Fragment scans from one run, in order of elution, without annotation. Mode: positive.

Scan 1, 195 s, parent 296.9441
105.0703 (9), 106.0717 (4), 111.0258 (11), 139.0209 (100), 140.0255 (18), 140.9191 (29), 141.0149 (6), 162.9745 (4), 257.2445 (3), 296.9449 (74)

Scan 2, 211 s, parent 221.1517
107.0825 (6), 121.0290 (15), 145.0642 (4), 149.0228 (100), 150.0294 (6), 163.1150 (5), 177.0557 (26), 221.1521 (16)

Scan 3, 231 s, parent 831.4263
415.2442 (10), 416.2471 (4), 418.2289 (4), 437.1925 (100), 438.1967 (29), 439.1983 (4)

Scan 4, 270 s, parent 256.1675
172.0938 (4), 256.1674 (100)

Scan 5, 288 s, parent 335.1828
185.1356 (7), 256.1669 (24), 257.1694 (5), 276.2029 (6), 319.2188 (8), 335.1830 (100)

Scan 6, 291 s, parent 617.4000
145.0225 (7), 159.0394 (4), 217.0812 (10), 246.1578 (15), 247.1592 (4), 271.1275 (4), 278.1452 (6), 309.2029 (10), 313.1727 (13), 329.1696 (4), 329.2094 (5), 331.1325 (4), 331.1847 (100), 332.1889 (24), 333.2041 (55), 334.2055 (14), 335.1602 (5), 335.1836 (9)

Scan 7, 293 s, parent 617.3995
103.9840 (6), 116.9930 (9), 145.0226 (11), 187.0724 (5), 188.0767 (7), 217.0801 (10), 246.1589 (22), 278.1481 (7), 309.2043 (18), 310.2045 (6), 313.1731 (9), 329.2081 (5), 331.1848 (100), 332.1863 (24), 333.2028 (73), 334.2049 (14), 335.1631 (36), 540.0025 (5)

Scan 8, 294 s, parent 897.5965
211.0625 (49), 212.0646 (8), 229.0746 (92), 230.0779 (15), 247.0846 (77), 248.0897 (15), 307.1572 (30), 325.1677 (79), 326.1711 (20), 331.1801 (10), 343.1779 (96), 344.1807 (17), 383.1743 (32), 479.2652 (27), 575.3627 (14), 611.3817 (100), 612.3828 (44), 613.3878 (8)

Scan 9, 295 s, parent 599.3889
149.0942 (11), 150.0962 (10), 167.1020 (7), 207.0998 (26), 208.1006 (11), 229.1129 (6), 291.1924 (78), 292.1983 (14), 309.2020 (90), 310.2072 (100), 311.2085 (26), 312.2072 (7), 313.1751 (63), 314.1804 (10), 315.1864 (9), 331.1845 (8), 333.2011 (17), 335.1652 (5)

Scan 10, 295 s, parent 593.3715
149.0931 (9), 207.0993 (23), 309.2039 (100), 310.2069 (11)

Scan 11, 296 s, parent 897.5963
211.0636 (43), 229.0736 (67), 230.0779 (12), 231.0886 (9), 247.0843 (55), 307.1563 (37), 325.1695 (83), 326.1734 (14), 341.1688 (9), 343.1782 (100), 344.1818 (28), 383.1731 (20), 384.1740 (9), 479.2662 (27), 480.2661 (10), 611.3809 (82), 612.3867 (28), 613.3864 (8)

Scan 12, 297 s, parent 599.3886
207.0989 (82), 208.1022 (44), 209.1050 (9), 291.1926 (24), 292.1959 (6), 309.2040 (96), 310.2065 (100), 311.2086 (20), 313.1750 (10), 315.1910 (7)

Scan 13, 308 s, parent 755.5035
207.0990 (30), 309.2025 (100), 310.2067 (24), 447.1921 (5)

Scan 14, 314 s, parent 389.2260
149.0218 (13), 149.0940 (13), 153.0596 (9), 167.0337 (8), 194.1008 (7), 207.0981 (31), 208.1018 (10), 222.0922 (7), 223.0975 (4), 290.1619 (5), 301.1439 (4), 309.2044 (100), 310.2049 (27), 389.2261 (16)

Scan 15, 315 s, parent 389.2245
147.1186 (8), 149.0232 (13), 149.0955 (12), 207.0978 (47), 207.1340 (7), 208.1059 (8), 222.0907 (6), 309.2025 (100), 310.2052 (31), 349.0552 (8), 389.2293 (29)

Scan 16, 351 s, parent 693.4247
135.0775 (3), 189.0898 (6), 190.0945 (3), 230.1272 (14), 260.1389 (3), 263.1002 (4), 270.1250 (4), 271.1304 (44), 272.1327 (8), 288.1356 (8), 341.2090 (19), 342.2147 (7), 355.2235 (4), 357.1497 (4), 357.2055 (4), 359.2182 (100), 360.2224 (23), 381.1975 (7)

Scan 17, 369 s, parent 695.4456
190.0940 (12), 191.0671 (32), 215.1429 (7), 231.0971 (11), 267.0905 (7), 333.2143 (8), 337.2349 (9), 341.2095 (19), 359.2179 (75), 360.2227 (18), 361.1641 (9), 361.2291 (11), 380.1313 (17), 381.1420 (10), 381.2045 (23), 382.2030 (16), 383.2035 (100), 384.2104 (14)

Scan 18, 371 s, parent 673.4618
149.0939 (6), 191.0680 (65), 192.0713 (5), 231.0972 (3), 337.2351 (37), 338.2383 (9), 341.2076 (12), 342.2133 (3), 359.2191 (100), 360.2216 (18), 361.2270 (4)

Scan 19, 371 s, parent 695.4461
172.0533 (4), 191.0681 (85), 192.0686 (9), 213.0468 (7), 231.0984 (5), 257.1206 (3), 337.2360 (4), 341.2072 (16), 359.2185 (100), 360.2222 (27), 361.2309 (5), 363.1879 (6), 380.1322 (7), 381.1331 (4), 381.1999 (19), 382.2042 (4), 383.2043 (60), 384.2051 (17)

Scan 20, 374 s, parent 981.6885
239.0956 (45), 240.1024 (13), 257.1063 (72), 258.1090 (18), 269.1048 (11), 275.1162 (100), 276.1201 (10), 335.1885 (43), 353.1997 (77), 354.2032 (28), 359.2160 (11), 371.2096 (85), 372.2151 (25), 439.2354 (25), 535.3287 (50), 536.3313 (19), 667.4437 (86), 668.4449 (35)

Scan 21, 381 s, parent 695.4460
151.0364 (67), 173.0173 (23), 191.0687 (33), 323.1980 (58), 324.2020 (15), 335.2137 (9), 337.2330 (59), 341.2078 (25), 359.2194 (100), 360.2232 (34), 361.2338 (30), 363.1909 (13), 363.2150 (10), 381.2015 (31), 382.2079 (24), 383.2179 (85), 384.2223 (17), 385.2347 (10)

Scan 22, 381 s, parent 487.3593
145.0642 (7), 201.1615 (4), 285.2206 (8), 485.3455 (18), 487.3593 (100)

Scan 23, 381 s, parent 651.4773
177.1245 (12), 235.1301 (10), 236.1342 (3), 319.2239 (4), 337.2347 (100), 338.2382 (23)

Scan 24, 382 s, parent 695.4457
151.0363 (23), 173.0170 (11), 191.0665 (13), 231.0981 (13), 235.1295 (9), 295.1306 (7), 323.1971 (100), 324.1960 (15), 337.2344 (50), 338.1083 (10), 338.2420 (10), 341.2090 (19), 359.2183 (82), 360.2240 (15), 361.2334 (25), 381.1996 (17), 383.2189 (98), 384.2256 (21)

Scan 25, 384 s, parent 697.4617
207.0986 (11), 234.1156 (8), 235.1313 (8), 323.1965 (86), 324.1970 (23), 337.1042 (9), 337.2325 (64), 341.2075 (17), 342.2195 (11), 359.2173 (12), 360.2220 (20), 361.2340 (39), 362.2361 (11), 381.1978 (8), 381.2528 (9), 383.2181 (100), 384.2186 (29), 385.2327 (30)

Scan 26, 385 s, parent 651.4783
207.1001 (87), 208.1025 (9), 235.1303 (3), 337.2367 (100), 338.2386 (24)

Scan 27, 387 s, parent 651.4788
207.0995 (51), 208.1024 (5), 235.1310 (7), 337.2358 (100), 338.2382 (19), 339.2394 (3)

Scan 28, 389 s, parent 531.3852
207.1016 (8), 247.1673 (13), 312.1243 (6), 319.2241 (5), 353.2007 (8), 529.3680 (6), 531.3866 (100)

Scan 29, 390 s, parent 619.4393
269.9364 (14), 274.9308 (11), 281.1296 (14), 307.2225 (17), 308.1555 (9), 319.2216 (16), 331.9561 (11), 337.2305 (14), 351.9622 (10), 393.9664 (15), 413.9782 (12), 415.9665 (13), 455.9856 (12), 475.9898 (25), 477.9946 (21), 540.0045 (42), 558.0164 (16), 619.4400 (100)

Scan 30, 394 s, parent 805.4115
177.1237 (6), 193.0839 (9), 207.0984 (30), 208.1007 (6), 235.1296 (10), 247.0835 (4), 337.2346 (100), 338.2379 (24), 339.2415 (4), 341.2052 (4), 353.1977 (5), 491.1657 (23), 492.1704 (9)

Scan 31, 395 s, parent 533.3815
172.0950 (4), 207.1086 (3), 247.1667 (5), 427.2961 (3), 491.1624 (9), 492.1741 (4), 531.3856 (100), 533.3885 (10)

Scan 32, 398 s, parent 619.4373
155.0834 (6), 289.9430 (6), 290.9294 (10), 291.9342 (6), 319.2185 (17), 337.2299 (8), 351.9641 (13), 393.9690 (18), 413.9724 (11), 455.9852 (13), 475.9926 (9), 477.9834 (13), 540.0042 (22), 619.4389 (100)

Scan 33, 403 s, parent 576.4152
575.4119 (100), 576.4153 (39)

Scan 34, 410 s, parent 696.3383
116.0559 (9), 163.1100 (4), 172.1148 (22), 218.1018 (56), 218.1396 (5), 219.1031 (11), 220.0978 (14), 221.1127 (27), 227.0946 (6), 229.1321 (5), 235.1320 (5), 323.2212 (44), 324.2202 (5), 325.1695 (4), 396.1098 (100), 397.1131 (18), 398.1075 (17), 413.2696 (6)

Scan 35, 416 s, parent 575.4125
172.0993 (5), 575.4133 (100)

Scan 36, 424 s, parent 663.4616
119.0835 (8), 145.1012 (11), 157.1005 (6), 221.1144 (8), 222.1223 (7), 229.1194 (7), 233.1073 (8), 235.1298 (8), 303.1978 (8), 321.2383 (12), 323.2152 (9), 345.2070 (12), 359.2177 (9), 363.2472 (7), 365.2713 (8), 366.2807 (7), 374.1973 (7), 663.4647 (100)

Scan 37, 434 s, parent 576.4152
254.0984 (27), 313.1484 (15), 576.4168 (100)

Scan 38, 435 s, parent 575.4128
279.1167 (7), 311.2561 (5), 373.2249 (6), 397.3467 (5), 398.3453 (5), 575.4117 (100)

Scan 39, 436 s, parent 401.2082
105.0690 (5), 129.0200 (4), 142.0751 (6), 149.0287 (4), 152.0497 (6), 153.0636 (5), 176.0519 (5), 177.0613 (7), 178.0664 (6), 218.1000 (11), 246.1024 (4), 248.1472 (5), 252.0861 (4), 265.0845 (10), 296.2926 (6), 305.1112 (8), 399.3065 (48), 401.2083 (100)

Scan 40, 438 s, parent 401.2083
126.0368 (4), 139.0463 (3), 152.0518 (4), 153.0603 (5), 165.0597 (3), 166.0710 (5), 176.0521 (11), 178.0691 (6), 218.0982 (6), 246.1293 (3), 248.1481 (4), 265.0809 (9), 296.2994 (3), 305.1094 (4), 321.1447 (5), 359.1599 (4), 399.3065 (16), 401.2081 (100)

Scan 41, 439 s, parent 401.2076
126.0375 (7), 138.0353 (6), 145.0609 (9), 152.0511 (6), 153.0604 (7), 166.0659 (6), 176.0529 (11), 218.0999 (7), 235.0393 (5), 248.1472 (5), 252.0883 (4), 265.0829 (9), 296.2925 (11), 319.1302 (5), 325.2166 (5), 347.1686 (5), 399.3075 (49), 401.2080 (100)

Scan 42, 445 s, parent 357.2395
159.1144 (7), 178.9730 (7), 230.1149 (6), 355.2237 (5), 355.2802 (100), 357.2396 (29)

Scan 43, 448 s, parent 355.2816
142.1571 (8), 172.1159 (6), 210.1903 (4), 301.2165 (4), 317.1729 (5), 336.2971 (6), 353.2104 (12), 353.3032 (14), 355.2818 (100)

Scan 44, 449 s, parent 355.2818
285.1769 (8), 353.2114 (100), 353.3018 (48), 355.2818 (88)

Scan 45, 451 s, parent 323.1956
95.0837 (5), 116.0501 (8), 135.1180 (8), 172.1148 (17), 259.2428 (10), 260.2459 (5), 301.1417 (8), 304.2377 (6), 305.2490 (24), 307.2634 (10), 321.2001 (6), 321.2431 (17), 323.1956 (100)

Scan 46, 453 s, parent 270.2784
97.1006 (3), 135.1172 (4), 137.1341 (4), 159.1362 (4), 173.1537 (3), 186.1131 (5), 191.1758 (3), 211.2056 (22), 212.2096 (4), 229.2158 (100), 230.2188 (15), 247.2270 (18), 248.2288 (7), 270.2787 (14)

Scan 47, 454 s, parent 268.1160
119.0847 (4), 123.1178 (8), 137.1354 (5), 172.0943 (6), 186.1119 (15), 193.1556 (9), 211.2037 (14), 229.2155 (100), 230.2197 (9), 231.2103 (8), 247.2251 (29), 248.2284 (5), 250.1765 (4), 268.1144 (10)

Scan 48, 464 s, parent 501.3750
117.0679 (5), 501.3745 (100)

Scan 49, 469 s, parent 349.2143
123.1193 (1), 135.1168 (1), 149.0937 (8), 178.9827 (1), 208.1424 (10), 223.1272 (2), 237.1425 (2), 239.2339 (2), 249.1461 (26), 250.1485 (3), 257.2404 (1), 325.1507 (1), 327.1596 (3), 333.2358 (3), 333.2751 (3), 334.2433 (2), 347.2547 (2), 349.2141 (100)

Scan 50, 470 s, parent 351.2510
149.0950 (5), 179.1055 (10), 207.1310 (3), 208.1425 (5), 223.1323 (3), 249.1464 (100), 250.1481 (12), 311.1516 (4), 327.1604 (4), 333.2374 (7), 349.2129 (37), 351.2499 (49)

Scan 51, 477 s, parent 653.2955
177.1233 (7), 221.1152 (59), 222.1181 (5), 311.1860 (7), 325.2115 (8), 325.2709 (100), 326.2737 (23), 327.2776 (4), 329.1914 (5), 351.2505 (72), 352.2516 (13), 353.2584 (5), 460.2218 (5), 575.2579 (10), 635.2849 (9), 636.2904 (5), 651.3884 (5), 653.2927 (36)

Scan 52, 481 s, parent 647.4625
95.0826 (7), 217.1503 (7), 249.1059 (6), 327.2239 (5), 333.2380 (8), 341.1771 (5), 343.1935 (55), 344.1984 (10), 345.2349 (5), 349.2107 (12), 351.2484 (6), 361.2036 (33), 362.2093 (8), 363.2171 (6), 375.2079 (5), 543.3297 (7), 645.4299 (16), 647.4706 (100)

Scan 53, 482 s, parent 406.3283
101.0015 (11), 149.0262 (6), 156.1367 (5), 195.1195 (8), 235.1892 (13), 259.2379 (10), 264.1934 (6), 290.2062 (6), 326.2830 (9), 327.2296 (100), 328.2315 (41), 329.2420 (9), 345.2378 (21), 391.3348 (8), 406.3284 (18)

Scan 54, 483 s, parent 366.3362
107.0871 (3), 135.1165 (6), 149.1366 (5), 161.1309 (6), 177.1646 (6), 178.1676 (5), 179.0722 (4), 203.1822 (5), 259.2422 (17), 261.2151 (4), 305.2461 (28), 305.2889 (6), 306.2500 (5), 327.2289 (100), 328.2342 (29), 345.2403 (30), 346.2444 (5), 366.3345 (12)

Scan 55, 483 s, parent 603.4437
140.0682 (6), 175.1334 (8), 258.0856 (4), 259.2383 (6), 299.1965 (4), 301.1366 (11), 305.2455 (4), 327.1645 (12), 333.2425 (8), 349.2125 (12), 601.3469 (5), 603.4427 (100)

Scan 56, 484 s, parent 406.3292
101.0038 (12), 102.0055 (4), 131.0886 (8), 149.0224 (6), 195.1223 (9), 259.2436 (5), 305.2480 (5), 327.2294 (100), 328.2335 (31), 329.2365 (5), 345.2416 (33), 346.2415 (4), 349.2125 (5), 391.3398 (7)

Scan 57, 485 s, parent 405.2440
259.2382 (6), 276.1584 (9), 276.1921 (9), 327.2296 (100), 327.2881 (6), 328.2321 (30), 329.2341 (6), 345.2397 (31), 391.3416 (7)

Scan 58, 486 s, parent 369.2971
273.2529 (6), 327.2305 (100), 328.2335 (34), 329.2297 (5), 335.1697 (4), 345.2397 (35), 346.2441 (11), 367.2467 (6), 367.2803 (5), 367.3398 (6), 369.2966 (58)

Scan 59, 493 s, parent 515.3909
121.1006 (4), 515.3909 (100)

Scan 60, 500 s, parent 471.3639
95.0850 (5), 109.1005 (6), 122.1031 (5), 393.2973 (5), 451.3446 (4), 469.3417 (4), 471.3645 (100)

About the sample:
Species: Cyanobacteria
Mass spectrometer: maXis
Study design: A library of fractions from cyanobacterial collections was profiled by LC-MS/MS for natural product discovery on plates 32, 33 and 34. Runs are fractions of different collections plus solvent blanks; no experimental groups are compared.
Data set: Cyanobacteria Plate 32 33 34
Tags: cyanobacterial extracts
